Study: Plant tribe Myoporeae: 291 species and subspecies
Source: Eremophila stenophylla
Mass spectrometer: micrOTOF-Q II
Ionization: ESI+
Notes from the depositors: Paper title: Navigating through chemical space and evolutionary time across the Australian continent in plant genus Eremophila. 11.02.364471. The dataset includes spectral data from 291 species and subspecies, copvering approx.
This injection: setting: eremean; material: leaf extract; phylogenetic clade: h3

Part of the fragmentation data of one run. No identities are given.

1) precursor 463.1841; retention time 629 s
166.058		6
181.087		45
191.107		6
195.064		100
196.069		14
202.099		9
219.102		11
233.117		9
235.096		8
247.098		38
277.108		12
384.155		9
415.175		13
445.183		22

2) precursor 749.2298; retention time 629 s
137.059		12
137.114		3
147.076		4
149.097		100
150.104		11
205.085		6
206.099		4
235.099		8
293.150		4
311.141		7
325.142		5
341.134		24
357.160		4
669.269		4

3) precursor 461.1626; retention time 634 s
166.064		10
181.086		43
195.065		100
197.080		11
205.083		7
219.103		9
233.118		10
235.097		15
247.096		40
265.110		11
277.100		14
384.162		8
415.171		14
445.182		27

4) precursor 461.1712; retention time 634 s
166.061		7
181.087		52
185.079		9
195.066		100
196.066		10
219.102		16
223.058		14
233.113		11
237.113		10
247.097		53
265.108		9
384.173		10
415.166		22
445.193		27

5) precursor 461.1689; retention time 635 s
181.084		56
185.078		14
191.072		23
195.066		100
219.100		15
222.098		15
233.115		16
235.096		15
247.100		39
249.114		12
265.113		13
277.106		18
384.157		13
445.189		21

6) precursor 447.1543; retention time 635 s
181.086		100
182.089		21
188.084		8
189.091		2
195.065		30
196.069		7
219.101		22
220.103		6
247.098		14
248.099		4
249.115		7
415.175		10
416.178		5
445.183		9

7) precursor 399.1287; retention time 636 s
151.076		100
151.136		2
152.080		7
165.054		19
173.058		3
179.032		14
191.075		3
193.047		15
195.061		5
203.081		5
231.062		6
233.077		3
313.103		3
369.131		13

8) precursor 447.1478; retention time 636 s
181.086		100
182.090		17
183.090		3
188.085		4
195.065		27
196.070		5
219.103		20
220.106		5
247.096		11
248.100		3
249.111		6
415.175		10
416.183		6
445.185		9

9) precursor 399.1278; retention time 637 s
151.076		100
152.080		11
165.055		29
173.059		6
179.038		15
179.071		9
193.048		25
194.060		5
195.066		9
203.070		7
217.080		5
231.067		7
369.134		10
369.177		7

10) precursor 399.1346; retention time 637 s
79.054		4
151.076		100
152.078		8
165.053		26
179.038		15
179.067		10
189.051		4
193.050		40
195.068		6
203.070		7
217.089		4
233.076		5
369.135		7
399.136		8

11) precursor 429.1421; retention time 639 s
165.058		15
173.063		13
179.030		17
180.038		4
181.086		100
182.094		19
195.063		5
203.073		15
217.086		4
231.062		16
233.081		5
368.114		5
399.154		9
400.188		4

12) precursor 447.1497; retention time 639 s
165.056		8
166.065		7
179.033		37
181.085		100
182.090		17
195.065		47
196.068		10
202.095		6
219.102		19
231.065		13
233.114		9
247.095		12
249.110		7
445.190		8
